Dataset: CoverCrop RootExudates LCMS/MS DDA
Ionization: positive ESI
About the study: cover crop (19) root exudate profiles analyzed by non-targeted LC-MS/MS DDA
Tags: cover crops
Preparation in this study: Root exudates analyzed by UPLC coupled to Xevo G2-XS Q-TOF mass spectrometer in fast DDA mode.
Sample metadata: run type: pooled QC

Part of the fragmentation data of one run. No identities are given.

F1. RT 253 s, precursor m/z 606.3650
{130.0889, 32} {188.0764, 43} {190.0735, 40} {202.0937, 32} {207.1205, 31} {253.1542, 43} {284.1317, 31} {297.1492, 31} {297.2091, 63} {298.0717, 31} {315.0708, 37} {322.1072, 72} {378.0855, 43} {389.2943, 78} {394.1695, 42} {405.1335, 40} {407.1514, 32} {422.1330, 55} {478.0652, 34} {511.2866, 52} {539.2761, 40} {544.1920, 55} {545.1272, 34} {562.3223, 48} {564.2169, 51} {565.1661, 38} {589.2022, 38} {601.6356, 100}

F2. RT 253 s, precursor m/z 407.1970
{85.0283, 55} {106.0706, 55} {107.0862, 80} {114.0917, 67} {126.1257, 49} {148.1120, 61} {149.1061, 51} {154.9867, 57} {159.0343, 55} {164.0094, 55} {165.0170, 67} {172.0852, 82} {187.0608, 53} {192.1474, 59} {201.9772, 57} {215.0645, 49} {230.8868, 51} {287.0884, 57} {290.1581, 92} {295.1041, 75} {299.1339, 71} {315.1228, 80} {328.2166, 63} {337.2057, 69} {366.0129, 98} {380.2252, 51} {389.1481, 51} {389.2033, 100}

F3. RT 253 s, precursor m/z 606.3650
{110.0359, 5} {152.0416, 5} {256.9679, 6} {277.1901, 8} {292.1699, 5} {300.1412, 5} {308.1949, 7} {341.1840, 5} {343.1832, 5} {356.1478, 7} {374.2128, 6} {380.2316, 5} {405.2334, 6} {424.2303, 7} {440.2359, 7} {466.8652, 5} {467.2933, 8} {470.9906, 9} {498.1632, 6} {510.2440, 6} {513.5731, 7} {537.5173, 8} {539.2659, 5} {541.2467, 6} {547.2759, 7} {547.3074, 16} {565.1361, 5} {606.3740, 100}

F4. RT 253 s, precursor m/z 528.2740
{82.0618, 20} {112.0889, 23} {127.0784, 42} {138.0984, 23} {162.9708, 20} {214.0493, 22} {223.0566, 25} {239.1935, 74} {241.1451, 32} {245.0757, 26} {246.0747, 77} {251.0879, 52} {255.1629, 22} {259.1288, 23} {280.1177, 21} {284.1628, 24} {298.1535, 23} {343.0771, 24} {368.1163, 49} {408.2485, 78} {413.1439, 100} {413.2144, 38} {435.2391, 31} {449.1245, 36} {467.2352, 34} {475.7601, 25} {498.8036, 26} {511.3418, 70}

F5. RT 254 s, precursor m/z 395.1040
{95.0488, 29} {98.0618, 29} {137.0713, 33} {160.0727, 32} {163.0832, 44} {175.0888, 27} {207.0252, 96} {216.1842, 64} {220.1078, 29} {234.1254, 53} {243.1184, 100} {264.0913, 37} {273.1009, 66} {273.1143, 31} {275.1487, 33} {276.0978, 52} {277.1580, 46} {280.0794, 33} {295.1723, 33} {307.1523, 36} {319.1189, 41} {331.2056, 31} {333.1753, 32} {351.1037, 41} {355.0461, 32} {359.1452, 33} {359.1748, 42} {377.2712, 77}

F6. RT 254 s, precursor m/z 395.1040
{112.1120, 100} {112.1180, 78} {144.0789, 36} {185.0746, 38} {195.1002, 68} {207.1435, 52} {214.0710, 36} {225.1614, 45} {232.9375, 47} {238.0893, 79} {245.1637, 67} {252.9379, 63} {255.0697, 48} {255.1437, 36} {260.0963, 44} {267.0989, 51} {269.1633, 79} {291.0804, 41} {293.1510, 63} {301.8500, 38} {309.0906, 71} {314.1236, 41} {351.1741, 61} {360.1771, 45} {377.0814, 48} {377.1660, 64} {378.1229, 93} {378.2445, 67}

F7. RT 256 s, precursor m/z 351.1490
{88.0420, 22} {95.0859, 24} {137.1013, 23} {149.0309, 21} {153.0550, 24} {189.9936, 26} {193.0748, 31} {196.0299, 42} {204.9867, 63} {205.9835, 44} {205.9921, 23} {222.9951, 38} {223.0992, 25} {249.1541, 27} {263.1255, 35} {270.1458, 24} {273.2084, 24} {278.1035, 35} {288.1316, 25} {289.1361, 29} {290.2506, 21} {293.1435, 22} {305.0865, 24} {307.2190, 35} {311.1817, 23} {319.1725, 28} {333.1639, 100} {334.2097, 34}

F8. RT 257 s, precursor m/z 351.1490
{84.0849, 67} {111.0499, 26} {113.0822, 39} {120.0633, 29} {135.0411, 45} {136.0995, 55} {149.0205, 36} {169.0692, 37} {173.0962, 36} {187.0421, 29} {192.1760, 36} {195.1019, 29} {205.9799, 100} {206.0878, 29} {207.0656, 44} {212.2126, 50} {249.1126, 40} {249.1575, 39} {263.1251, 87} {264.0417, 32} {264.1302, 46} {264.1680, 36} {270.1145, 40} {270.1461, 27} {276.1371, 39} {291.1631, 63} {293.1731, 30} {333.1719, 53}

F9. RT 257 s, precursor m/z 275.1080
{93.0444, 4} {107.0490, 11} {119.0600, 4} {130.0660, 5} {134.0662, 5} {135.0728, 12} {135.0797, 44} {146.0592, 5} {148.0788, 25} {149.0270, 8} {149.0782, 6} {154.0047, 10} {160.0771, 8} {167.9906, 5} {174.1262, 14} {176.1100, 7} {202.1318, 15} {204.9854, 5} {211.0614, 5} {213.1038, 15} {214.1077, 25} {229.1342, 100} {230.1373, 15} {230.1522, 8} {234.1579, 6} {245.0911, 24} {260.1176, 8} {262.9917, 4}

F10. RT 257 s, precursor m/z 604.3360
{87.0446, 21} {89.0634, 71} {99.0460, 72} {131.0743, 22} {133.0850, 100} {133.0917, 50} {140.0679, 27} {151.0955, 20} {155.0706, 22} {173.0826, 30} {199.0956, 30} {199.1074, 31} {255.0453, 37} {283.1785, 25} {327.1323, 20} {331.1719, 28} {339.0793, 22} {349.1797, 32} {358.9876, 21} {381.0862, 21} {382.0637, 27} {481.2716, 22} {556.7454, 24} {574.3034, 20} {587.3350, 84} {588.3091, 23} {588.3425, 65} {595.0916, 20}

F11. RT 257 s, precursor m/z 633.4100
{60.0441, 37} {116.1078, 42} {221.0951, 36} {259.1063, 49} {314.9969, 42} {318.1437, 37} {323.0873, 40} {331.9851, 37} {348.2172, 36} {373.0671, 58} {404.1129, 40} {411.1603, 54} {419.1857, 42} {425.2117, 36} {434.2939, 64} {456.2305, 39} {461.6621, 42} {465.1086, 46} {488.3402, 51} {507.3278, 43} {513.0437, 100} {537.1603, 36} {553.3104, 36} {581.1200, 39} {590.7236, 46} {604.3722, 36} {616.3099, 36} {626.2762, 36}

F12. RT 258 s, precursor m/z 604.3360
{73.0284, 25} {87.0474, 27} {89.0604, 78} {111.0502, 23} {129.0588, 37} {131.0681, 27} {133.0822, 100} {133.0896, 69} {133.0978, 39} {134.0901, 48} {155.0703, 44} {177.1204, 35} {202.1904, 30} {283.1238, 28} {293.0520, 24} {331.1561, 22} {379.1245, 24} {381.0962, 46} {461.1483, 39} {465.2864, 27} {475.3257, 26} {480.2473, 29} {507.3542, 37} {523.1490, 29} {562.2758, 27} {587.3395, 25} {588.3262, 38} {595.2745, 24}

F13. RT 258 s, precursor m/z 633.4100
{108.0552, 37} {127.0416, 40} {238.1267, 47} {251.0940, 47} {275.1576, 100} {317.0641, 39} {322.0686, 55} {364.0754, 58} {365.0872, 44} {367.0092, 44} {375.1116, 39} {391.2104, 74} {437.1082, 48} {452.3757, 40} {458.0547, 39} {490.0086, 40} {490.1806, 64} {499.0641, 52} {507.3193, 40} {508.2938, 85} {559.7127, 48} {573.3675, 87} {590.3257, 53} {591.3509, 68} {598.2759, 39} {605.1590, 58} {616.2194, 58} {617.2034, 44}

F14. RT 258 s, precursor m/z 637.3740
{211.1447, 5} {231.1313, 7} {328.1869, 100} {329.1948, 13}

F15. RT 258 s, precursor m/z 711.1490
{149.0296, 4} {204.9989, 7} {338.2332, 4} {416.1585, 4} {429.0512, 100} {430.0508, 7} {449.0275, 4} {476.9861, 7} {487.1001, 13} {487.1167, 9} {488.1027, 11} {518.5350, 8} {525.2505, 4} {549.2549, 5} {598.0827, 9} {606.1856, 4} {620.6786, 6} {638.1328, 4} {668.2312, 6} {675.1956, 6}

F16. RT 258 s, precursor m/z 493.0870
{70.0692, 8} {149.0263, 28} {188.1084, 4} {201.0535, 8} {210.9969, 12} {229.0430, 9} {233.1032, 7} {233.1126, 8} {251.1016, 9} {269.0378, 100} {277.9793, 6} {279.0012, 6} {297.0537, 5} {330.1478, 4} {332.1154, 5} {338.1523, 5} {357.0176, 41} {360.9339, 5} {366.7596, 7} {380.1480, 7} {392.2233, 9} {393.2131, 5} {411.0774, 17} {412.1240, 6} {453.1926, 6} {461.6893, 5} {461.7153, 5} {462.1328, 6}

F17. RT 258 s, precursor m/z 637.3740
{231.1309, 8} {231.1423, 5} {328.1871, 100} {329.1927, 18}

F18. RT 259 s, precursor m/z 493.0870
{127.0451, 23} {149.0348, 47} {156.0840, 22} {181.0616, 30} {207.0701, 37} {215.0964, 28} {222.0872, 27} {223.1135, 26} {227.0654, 26} {256.1220, 50} {269.0358, 100} {270.0407, 36} {291.0365, 29} {293.1304, 26} {293.1491, 39} {302.1137, 34} {348.2352, 23} {357.0119, 42} {357.0247, 27} {363.9912, 22} {380.1599, 31} {389.0959, 35} {421.6746, 25} {445.2603, 27} {448.2462, 27} {453.1187, 45} {458.3356, 47} {476.2578, 23}

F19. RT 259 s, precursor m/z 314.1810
{72.0464, 6} {94.0473, 7} {98.0581, 14} {107.0471, 8} {108.0698, 6} {113.0564, 13} {121.0712, 8} {127.9956, 6} {135.0804, 100} {136.8819, 6} {152.1203, 10} {153.9952, 10} {172.0988, 5} {179.1286, 8} {180.1364, 17} {188.1100, 5} {204.0428, 12} {209.0482, 10} {213.1034, 6} {213.1160, 6} {215.1305, 8} {225.1606, 9} {229.0072, 7} {260.1341, 9} {296.0895, 6} {296.2165, 10} {296.2308, 14} {297.2271, 6}

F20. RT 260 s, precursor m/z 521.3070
{135.0787, 48} {137.1008, 15} {151.0391, 15} {217.0963, 47} {219.0737, 23} {221.0821, 18} {246.0853, 15} {273.1928, 16} {280.0327, 15} {280.1942, 17} {287.0789, 100} {294.0072, 17} {298.1613, 24} {307.1862, 17} {328.0655, 17} {362.0764, 36} {366.1362, 18} {393.2979, 19} {394.0970, 17} {397.1771, 19} {406.1434, 32} {422.1840, 32} {434.1111, 28} {485.1943, 23} {493.3312, 17} {494.1746, 26} {502.8300, 28} {503.3110, 29}

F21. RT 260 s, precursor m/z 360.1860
{83.0854, 10} {93.0759, 10} {112.1114, 100} {112.1193, 28} {135.0857, 12} {149.0240, 26} {150.0250, 7} {153.0276, 7} {170.0783, 6} {170.9957, 5} {176.9729, 15} {193.0193, 7} {196.1058, 5} {200.0766, 7} {231.1034, 27} {232.1021, 10} {237.0845, 7} {243.0994, 6} {243.1064, 18} {261.1388, 9} {273.0657, 5} {278.1434, 15} {279.0760, 5} {286.1140, 8} {289.1574, 8} {336.2153, 10} {342.1936, 5} {343.1761, 6}

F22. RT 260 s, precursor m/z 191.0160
{68.9848, 8} {77.0364, 6} {80.9419, 6} {81.0345, 6} {104.0525, 6} {105.0679, 5} {105.0783, 11} {107.0496, 11} {107.0725, 6} {108.9285, 9} {115.0029, 16} {116.0513, 16} {117.0575, 6} {118.0682, 5} {129.0698, 5} {132.0440, 8} {133.0135, 100} {134.0137, 16} {134.0204, 21} {134.0251, 8} {135.0186, 8} {145.1007, 6} {151.0294, 7} {151.0565, 6} {159.0355, 9} {162.0946, 5} {174.0621, 8} {186.0934, 11}

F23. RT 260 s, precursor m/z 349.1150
{58.0668, 12} {65.0393, 10} {96.0888, 11} {113.0786, 85} {114.0903, 23} {150.0229, 13} {151.1177, 27} {158.9857, 26} {160.9955, 15} {167.0185, 13} {193.9745, 10} {204.9795, 100} {204.9948, 29} {205.1255, 25} {222.9985, 25} {223.0678, 12} {232.9759, 21} {241.0784, 11} {261.0801, 11} {261.0940, 33} {261.1234, 12} {267.1048, 16} {272.0581, 13} {289.1373, 16} {291.1223, 11} {305.1923, 14} {309.1262, 21} {309.1700, 11}

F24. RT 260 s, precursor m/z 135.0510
{77.0364, 12} {77.0421, 39} {79.0557, 6} {91.0577, 10} {91.0626, 7} {92.0572, 4} {95.0452, 4} {105.0664, 4} {107.0495, 100} {108.0529, 5} {115.0575, 4} {119.0516, 5} {120.0554, 6}

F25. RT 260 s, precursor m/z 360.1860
{112.1139, 100} {135.0984, 5} {137.0596, 8} {137.0997, 4} {149.0228, 15} {151.9951, 4} {164.9847, 5} {202.1262, 4} {224.0619, 4} {231.0944, 8} {232.1003, 4} {243.1088, 9} {243.1288, 8} {257.9671, 4} {299.1735, 6} {302.2168, 4} {342.2022, 4} {343.1784, 6} {360.1817, 7}

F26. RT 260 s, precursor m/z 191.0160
{55.0008, 8} {75.0293, 6} {77.0381, 12} {79.0563, 7} {88.9578, 7} {100.0274, 8} {105.0657, 15} {108.0525, 7} {109.0877, 10} {115.0132, 16} {115.0546, 7} {116.0538, 7} {117.0562, 44} {117.0630, 27} {118.0737, 16} {121.0266, 10} {128.0495, 7} {131.0348, 15} {131.0738, 8} {133.0135, 100} {133.0697, 13} {134.0117, 14} {137.0430, 10} {151.0574, 15} {159.0312, 47} {164.0343, 14} {174.0511, 17} {174.0643, 8}

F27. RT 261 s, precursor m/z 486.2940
{114.0892, 61} {114.0958, 54} {129.9951, 7} {132.0993, 8} {173.1466, 7} {209.1746, 7} {210.1404, 9} {210.1526, 50} {219.1149, 8} {223.1448, 7} {228.1599, 100} {239.1196, 10} {242.1434, 20} {245.1823, 8} {245.1915, 27} {254.0697, 7} {301.0699, 8} {323.2300, 27} {340.2606, 8} {341.2441, 45} {341.2638, 8} {342.2563, 13} {354.0629, 9} {355.2221, 7} {358.8651, 8} {383.1438, 8} {443.3014, 11} {468.3050, 11}

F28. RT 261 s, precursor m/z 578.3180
{89.0486, 18} {89.0611, 50} {103.0392, 67} {131.0714, 18} {133.0827, 36} {133.0905, 100} {135.0402, 18} {164.1058, 18} {177.1154, 23} {235.1334, 29} {279.1153, 35} {291.1311, 21} {293.0848, 25} {323.1718, 26} {416.2350, 28} {420.1046, 26} {430.0437, 19} {435.0587, 19} {445.1213, 33} {458.6907, 32} {478.2728, 23} {480.7690, 23} {481.9738, 23} {534.3170, 26} {535.3591, 45} {561.3143, 41} {561.3491, 29} {578.3229, 35}

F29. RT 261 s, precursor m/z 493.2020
{104.0362, 15} {183.0839, 8} {209.0882, 7} {216.0838, 6} {234.1234, 7} {237.1279, 12} {249.1089, 6} {269.0427, 100} {269.0770, 10} {270.0547, 7} {281.1494, 6} {293.1471, 11} {343.1197, 7} {349.1458, 7} {353.1638, 7} {357.0237, 15} {359.0103, 9} {359.0255, 10} {370.1470, 11} {371.1370, 9} {392.8650, 7} {401.2022, 7} {434.2856, 7} {459.3042, 8} {467.0014, 7} {470.7656, 8} {489.6686, 8} {493.2087, 81}

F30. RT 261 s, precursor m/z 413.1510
{108.0590, 5} {112.1190, 6} {114.0913, 6} {114.0961, 5} {126.0954, 5} {156.1527, 7} {173.0826, 5} {174.9546, 5} {201.0672, 5} {211.0735, 11} {216.0417, 5} {246.0345, 5} {251.1255, 100} {252.1281, 14} {265.0699, 9} {286.1084, 6} {293.1705, 6} {320.0269, 5} {325.1976, 5} {342.2381, 5} {350.0918, 5} {352.0645, 6} {369.1824, 5} {377.7614, 5} {395.1616, 6} {395.1941, 8} {396.1139, 5} {396.2767, 8}
